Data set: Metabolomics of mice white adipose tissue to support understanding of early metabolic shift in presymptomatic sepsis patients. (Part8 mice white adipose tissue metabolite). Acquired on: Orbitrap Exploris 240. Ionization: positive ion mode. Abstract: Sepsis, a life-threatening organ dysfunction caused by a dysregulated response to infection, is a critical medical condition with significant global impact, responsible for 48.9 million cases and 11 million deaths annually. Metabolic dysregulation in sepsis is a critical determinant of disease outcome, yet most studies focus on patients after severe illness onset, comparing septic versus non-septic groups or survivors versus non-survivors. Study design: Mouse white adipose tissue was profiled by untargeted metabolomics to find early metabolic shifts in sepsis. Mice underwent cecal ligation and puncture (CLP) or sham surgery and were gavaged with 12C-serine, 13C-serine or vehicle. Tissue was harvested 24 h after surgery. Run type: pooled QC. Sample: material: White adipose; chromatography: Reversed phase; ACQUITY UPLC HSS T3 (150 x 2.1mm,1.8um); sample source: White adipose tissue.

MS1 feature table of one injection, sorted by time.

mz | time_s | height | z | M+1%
200.165 | 754 | 7.6e4 | - | -
294.920 | 754 | 2.1e5 | - | -
181.987 | 754 | 8.6e4 | - | -
521.773 | 754 | 8.3e4 | - | -
619.527 | 754 | 7.8e4 | - | -
187.133 | 754 | 7.5e4 | - | -
471.796 | 754 | 7.2e4 | - | -
135.117 | 755 | 7.5e4 | - | -
136.990 | 755 | 7.4e4 | - | -
199.133 | 756 | 7.4e4 | - | -
331.889 | 756 | 7.3e4 | - | -
517.778 | 756 | 8.1e4 | - | -
716.552 | 757 | 1.5e5 | - | -
213.185 | 757 | 8.1e4 | - | -
174.962 | 758 | 9.5e4 | - | -
804.489 | 758 | 7.8e4 | - | -
163.075 | 759 | 7.6e4 | - | -
672.525 | 760 | 2.1e5 | 1 | 44
415.211 | 760 | 7.5e4 | - | -
237.221 | 760 | 7.3e4 | - | -
267.268 | 760 | 7.0e4 | - | -
543.842 | 762 | 9.2e4 | - | -
477.301 | 762 | 8.3e4 | - | -
628.499 | 762 | 2.7e5 | 1 | 45
148.097 | 762 | 7.1e4 | - | -
481.817 | 763 | 9.7e4 | - | -
565.855 | 763 | 8.1e4 | - | -
521.829 | 763 | 7.2e4 | - | -
369.384 | 763 | 7.1e4 | - | -
719.703 | 764 | 8.9e4 | - | -
355.286 | 764 | 7.2e4 | - | -
237.185 | 765 | 7.3e4 | - | -
584.473 | 766 | 3.5e5 | 1 | 37
291.195 | 767 | 8.4e4 | - | -
246.178 | 767 | 7.6e4 | - | -
285.221 | 768 | 1.4e5 | - | -
540.447 | 769 | 4.0e5 | 1 | 32
135.102 | 769 | 7.0e4 | - | -
123.055 | 770 | 8.1e4 | - | -
625.588 | 770 | 7.0e4 | - | -
87.077 | 771 | 2.5e5 | - | -
445.120 | 771 | 1.3e5 | 1 | 42
139.075 | 771 | 7.0e4 | - | -
494.173 | 772 | 1.2e5 | - | -
121.101 | 772 | 8.6e4 | - | -
88.039 | 772 | 7.0e4 | - | -
496.421 | 772 | 4.1e5 | 1 | 27
287.269 | 772 | 7.3e4 | - | -
365.303 | 772 | 7.1e4 | - | -
190.988 | 772 | 7.0e4 | - | -
453.398 | 774 | 8.9e4 | - | -
103.050 | 774 | 7.3e4 | - | -
716.552 | 774 | 7.8e4 | - | -
304.261 | 775 | 3.0e5 | - | -
452.395 | 776 | 3.3e5 | - | -
193.122 | 776 | 8.1e4 | - | -
144.102 | 776 | 7.4e4 | - | -
127.112 | 776 | 7.0e4 | - | -
391.342 | 776 | 7.0e4 | - | -
672.526 | 777 | 1.3e5 | - | -
253.143 | 777 | 7.7e4 | - | -
408.368 | 777 | 1.7e5 | - | -
213.185 | 777 | 7.6e4 | - | -
137.096 | 779 | 1.0e5 | - | -
609.881 | 779 | 7.4e4 | - | -
394.352 | 779 | 7.2e4 | - | -
517.778 | 779 | 7.0e4 | - | -
357.281 | 779 | 8.9e4 | - | -
491.309 | 779 | 8.7e4 | - | -
469.296 | 779 | 8.5e4 | - | -
183.174 | 780 | 9.5e4 | - | -
296.899 | 780 | 8.3e4 | - | -
150.112 | 780 | 8.1e4 | - | -
97.101 | 780 | 7.6e4 | - | -
362.327 | 781 | 3.1e5 | - | -
683.543 | 781 | 2.5e5 | 1 | 37
239.237 | 781 | 2.4e5 | - | -
374.307 | 781 | 2.2e5 | - | -
115.039 | 781 | 1.4e5 | - | -
393.278 | 781 | 9.9e4 | - | -
388.323 | 781 | 9.7e4 | - | -
380.337 | 781 | 7.6e4 | - | -
379.262 | 781 | 1.4e5 | - | -
257.247 | 781 | 9.7e4 | - | -
168.102 | 781 | 7.4e4 | - | -
608.385 | 781 | 7.3e4 | - | -
543.842 | 782 | 7.9e4 | - | -
85.101 | 782 | 7.6e4 | - | -
125.032 | 783 | 7.7e4 | - | -
584.473 | 783 | 2.2e5 | - | -
521.829 | 783 | 7.7e4 | - | -
326.147 | 783 | 7.2e4 | - | -
716.551 | 784 | 9.1e4 | - | -
270.279 | 785 | 1.5e5 | - | -
653.407 | 785 | 7.7e4 | - | -
144.102 | 785 | 7.0e4 | - | -
587.868 | 785 | 7.1e4 | - | -
540.447 | 786 | 2.6e5 | 1 | 29
564.359 | 786 | 7.6e4 | - | -
347.126 | 786 | 7.0e4 | - | -
517.778 | 787 | 8.7e4 | - | -
131.070 | 787 | 8.0e4 | - | -
136.990 | 787 | 7.3e4 | - | -
467.301 | 787 | 8.4e4 | - | -
429.369 | 787 | 7.6e4 | - | -
472.780 | 789 | 9.0e4 | - | -
113.096 | 789 | 7.6e4 | - | -
503.799 | 789 | 7.4e4 | - | -
491.309 | 790 | 8.1e4 | - | -
631.393 | 790 | 7.1e4 | - | -
672.526 | 791 | 1.4e5 | - | -
174.962 | 791 | 8.1e4 | - | -
207.159 | 791 | 7.8e4 | - | -
246.178 | 791 | 7.7e4 | - | -
628.499 | 793 | 2.2e5 | 1 | 34
287.149 | 793 | 8.5e4 | - | -
313.178 | 794 | 7.5e4 | - | -
197.154 | 795 | 9.2e4 | - | -
185.154 | 795 | 7.2e4 | - | -
172.170 | 795 | 7.1e4 | - | -
585.476 | 795 | 8.9e4 | - | -
350.326 | 795 | 7.2e4 | - | -
87.082 | 796 | 4.8e5 | - | -
70.073 | 796 | 7.9e4 | - | -
272.258 | 796 | 7.2e4 | - | -
181.987 | 797 | 1.2e5 | - | -
471.796 | 797 | 7.6e4 | - | -
469.296 | 797 | 7.2e4 | - | -
584.473 | 797 | 2.4e5 | - | -
87.085 | 797 | 1.1e5 | - | -
609.380 | 798 | 1.1e5 | 2 | 56
619.527 | 798 | 7.7e4 | - | -
313.310 | 798 | 7.6e4 | - | -
552.483 | 798 | 7.1e4 | - | -
540.447 | 799 | 2.7e5 | - | -
656.495 | 799 | 7.6e4 | - | -
119.086 | 799 | 7.6e4 | - | -
163.075 | 799 | 7.0e4 | - | -
694.496 | 800 | 8.4e4 | - | -
343.296 | 800 | 7.8e4 | - | -
541.450 | 801 | 9.0e4 | - | -
719.702 | 801 | 7.8e4 | - | -
477.301 | 801 | 8.5e4 | - | -
579.362 | 801 | 7.7e4 | - | -
113.096 | 801 | 7.2e4 | - | -
496.421 | 802 | 2.5e5 | - | -
361.222 | 802 | 7.3e4 | - | -
760.464 | 804 | 8.8e4 | - | -
88.039 | 804 | 7.6e4 | - | -
497.424 | 804 | 9.2e4 | - | -
535.335 | 805 | 1.0e5 | - | -
612.468 | 805 | 9.0e4 | - | -
328.011 | 805 | 7.8e4 | - | -
243.195 | 805 | 7.7e4 | - | -
503.799 | 805 | 7.1e4 | - | -
543.842 | 805 | 7.0e4 | - | -
452.395 | 806 | 2.3e5 | 1 | 31
206.988 | 806 | 7.7e4 | - | -
135.117 | 807 | 8.2e4 | - | -
609.881 | 808 | 8.6e4 | - | -
568.442 | 809 | 1.0e5 | - | -
408.368 | 809 | 9.5e4 | - | -
181.987 | 809 | 7.7e4 | - | -
331.889 | 810 | 7.9e4 | - | -
244.191 | 812 | 8.0e4 | - | -
285.298 | 812 | 7.9e4 | - | -
237.185 | 812 | 7.3e4 | - | -
190.988 | 812 | 7.3e4 | - | -
427.391 | 812 | 1.9e5 | - | -
199.133 | 812 | 8.2e4 | - | -
152.969 | 812 | 7.8e4 | - | -
521.773 | 812 | 7.4e4 | - | -
470.812 | 813 | 9.5e4 | - | -
230.890 | 813 | 7.4e4 | - | -
303.289 | 814 | 1.6e5 | - | -
197.117 | 815 | 7.2e4 | - | -
524.416 | 816 | 1.3e5 | - | -
125.032 | 816 | 8.0e4 | - | -
701.410 | 816 | 7.9e4 | - | -
144.102 | 816 | 7.0e4 | - | -
369.384 | 816 | 7.3e4 | - | -
136.990 | 818 | 7.9e4 | - | -
716.552 | 818 | 1.2e5 | - | -
88.039 | 818 | 7.4e4 | - | -
213.160 | 819 | 8.3e4 | - | -
481.890 | 819 | 7.5e4 | - | -
518.812 | 820 | 8.2e4 | - | -
279.232 | 820 | 7.0e4 | - | -
702.214 | 820 | 7.4e4 | - | -
313.310 | 820 | 7.2e4 | - | -
133.959 | 821 | 7.9e4 | - | -
760.463 | 822 | 9.1e4 | - | -
480.391 | 822 | 8.7e4 | - | -
388.355 | 822 | 8.0e4 | - | -
521.829 | 822 | 7.3e4 | - | -
337.932 | 822 | 7.1e4 | - | -
366.373 | 823 | 2.4e5 | 1 | 28
672.526 | 824 | 1.2e5 | - | -
270.279 | 824 | 8.1e4 | - | -
587.868 | 824 | 9.8e4 | - | -
564.359 | 825 | 7.8e4 | - | -
631.392 | 825 | 7.0e4 | - | -
628.499 | 826 | 1.6e5 | - | -
379.282 | 826 | 1.0e5 | - | -
206.988 | 826 | 7.6e4 | - | -
609.881 | 826 | 7.2e4 | - | -
600.698 | 827 | 9.3e4 | - | -
193.970 | 828 | 7.8e4 | - | -
340.394 | 829 | 1.0e5 | - | -
491.309 | 829 | 1.0e5 | - | -
579.361 | 829 | 7.7e4 | - | -
584.473 | 829 | 2.3e5 | 1 | 40
177.956 | 829 | 8.0e4 | - | -
601.374 | 830 | 8.2e4 | - | -
467.301 | 830 | 7.9e4 | - | -
265.253 | 830 | 7.2e4 | - | -
192.008 | 831 | 7.5e4 | - | -
564.359 | 832 | 7.2e4 | - | -
135.117 | 833 | 8.7e4 | - | -
471.795 | 833 | 8.3e4 | - | -
521.828 | 833 | 8.2e4 | - | -
540.447 | 834 | 2.5e5 | 1 | 33
517.778 | 835 | 8.7e4 | - | -
308.295 | 836 | 1.3e5 | - | -
557.348 | 837 | 1.0e5 | - | -
326.147 | 837 | 7.4e4 | - | -
556.442 | 837 | 7.3e4 | - | -
347.125 | 837 | 7.1e4 | - | -
612.468 | 837 | 7.7e4 | - | -
496.421 | 838 | 2.8e5 | 1 | 39
654.259 | 839 | 5.6e5 | - | -
587.868 | 839 | 7.9e4 | - | -
481.890 | 840 | 7.2e4 | - | -
313.310 | 841 | 7.2e4 | - | -
237.185 | 841 | 7.0e4 | - | -
452.395 | 842 | 3.0e5 | - | -
512.416 | 842 | 8.8e4 | - | -
633.280 | 842 | 8.6e4 | - | -
350.327 | 843 | 7.1e4 | - | -
649.303 | 843 | 3.2e5 | 1 | 33
655.262 | 843 | 1.7e5 | - | -
272.258 | 843 | 7.8e4 | - | -
470.812 | 843 | 7.7e4 | - | -
719.703 | 843 | 7.3e4 | - | -
394.352 | 843 | 7.2e4 | - | -
244.227 | 843 | 7.0e4 | - | -
303.289 | 844 | 2.6e5 | - | -
670.233 | 844 | 2.3e5 | - | -
408.368 | 844 | 2.0e5 | - | -
391.342 | 844 | 8.1e4 | - | -
320.316 | 845 | 9.7e4 | - | -
364.342 | 847 | 1.4e5 | - | -
518.369 | 847 | 1.1e5 | - | -
555.353 | 847 | 9.2e4 | - | -
568.442 | 847 | 9.1e4 | - | -
136.990 | 847 | 7.7e4 | - | -
343.296 | 847 | 7.6e4 | - | -
347.316 | 848 | 1.4e5 | - | -
97.101 | 848 | 8.0e4 | - | -
549.455 | 848 | 7.7e4 | - | -
187.096 | 848 | 7.1e4 | - | -
297.279 | 849 | 1.9e5 | - | -
632.277 | 849 | 2.5e5 | - | -
337.272 | 849 | 8.6e4 | - | -
207.159 | 849 | 8.3e4 | - | -
511.327 | 849 | 7.9e4 | - | -
257.247 | 850 | 7.6e4 | - | -
671.236 | 851 | 7.0e4 | - | -
67.054 | 851 | 7.1e4 | - | -
579.361 | 852 | 1.0e5 | - | -
565.855 | 852 | 8.8e4 | - | -
518.812 | 852 | 7.7e4 | - | -
554.410 | 852 | 7.7e4 | - | -
548.452 | 853 | 1.8e5 | - | -
319.284 | 853 | 7.9e4 | - | -
215.126 | 853 | 7.4e4 | - | -
199.133 | 854 | 7.5e4 | - | -
139.075 | 856 | 8.0e4 | - | -
365.303 | 857 | 7.6e4 | - | -
601.374 | 858 | 8.4e4 | - | -
521.829 | 858 | 7.7e4 | - | -
452.394 | 858 | 7.1e4 | - | -
190.988 | 859 | 7.7e4 | - | -
192.008 | 860 | 7.0e4 | - | -
133.959 | 860 | 7.0e4 | - | -
457.329 | 861 | 7.6e4 | - | -
103.050 | 861 | 7.3e4 | - | -
315.134 | 861 | 7.2e4 | - | -
210.110 | 862 | 7.0e4 | - | -
113.096 | 862 | 8.0e4 | - | -
475.173 | 864 | 7.7e4 | - | -
407.186 | 864 | 7.4e4 | - | -
445.288 | 864 | 7.5e4 | - | -
684.203 | 865 | 9.3e4 | - | -
197.154 | 865 | 8.6e4 | - | -
99.080 | 866 | 9.5e4 | - | -
341.268 | 866 | 8.8e4 | - | -
591.496 | 866 | 7.3e4 | - | -
117.018 | 866 | 7.2e4 | - | -
371.226 | 866 | 9.1e4 | - | -
297.242 | 866 | 8.1e4 | - | -
144.102 | 866 | 7.1e4 | - | -
163.075 | 868 | 7.9e4 | - | -
356.279 | 868 | 1.5e5 | - | -
694.496 | 868 | 8.8e4 | - | -
265.180 | 868 | 7.5e4 | - | -
199.133 | 868 | 7.2e4 | - | -
848.517 | 869 | 7.5e4 | - | -
595.372 | 869 | 7.3e4 | - | -
587.868 | 870 | 7.6e4 | - | -
551.345 | 870 | 7.2e4 | - | -
369.384 | 871 | 9.9e4 | - | -
521.829 | 871 | 8.1e4 | - | -
114.055 | 871 | 7.3e4 | - | -
691.350 | 871 | 7.1e4 | - | -
88.022 | 872 | 8.6e4 | - | -
415.211 | 872 | 8.1e4 | - | -
282.204 | 872 | 7.4e4 | - | -
631.392 | 872 | 8.0e4 | - | -
565.855 | 874 | 8.7e4 | - | -
601.374 | 874 | 7.8e4 | - | -
88.039 | 875 | 7.4e4 | - | -
139.075 | 875 | 7.0e4 | - | -
573.359 | 877 | 8.8e4 | - | -
183.174 | 877 | 7.5e4 | - | -
380.301 | 877 | 7.1e4 | - | -
121.954 | 877 | 7.0e4 | - | -
719.702 | 877 | 7.0e4 | - | -
684.203 | 877 | 7.0e4 | - | -
233.175 | 877 | 7.7e4 | - | -
253.142 | 877 | 7.4e4 | - | -
804.489 | 877 | 7.3e4 | - | -
380.337 | 878 | 7.1e4 | - | -
103.075 | 878 | 7.0e4 | - | -
601.375 | 879 | 7.6e4 | - | -
334.308 | 879 | 1.0e5 | - | -
185.154 | 879 | 7.1e4 | - | -
518.812 | 880 | 7.2e4 | - | -
564.359 | 881 | 8.3e4 | - | -
177.956 | 881 | 8.1e4 | - | -
600.698 | 884 | 8.5e4 | - | -
601.375 | 886 | 7.2e4 | - | -
470.812 | 887 | 7.9e4 | - | -
522.753 | 887 | 7.1e4 | - | -
193.122 | 887 | 8.4e4 | - | -
609.881 | 888 | 7.4e4 | - | -
412.378 | 889 | 2.7e5 | 1 | 27
448.350 | 891 | 7.2e4 | - | -
543.842 | 891 | 9.3e4 | - | -
135.102 | 891 | 7.2e4 | - | -
556.442 | 893 | 7.5e4 | - | -
305.245 | 894 | 7.4e4 | - | -
631.193 | 895 | 7.1e4 | - | -
242.211 | 895 | 7.0e4 | - | -
628.195 | 895 | 4.7e5 | 1 | 51
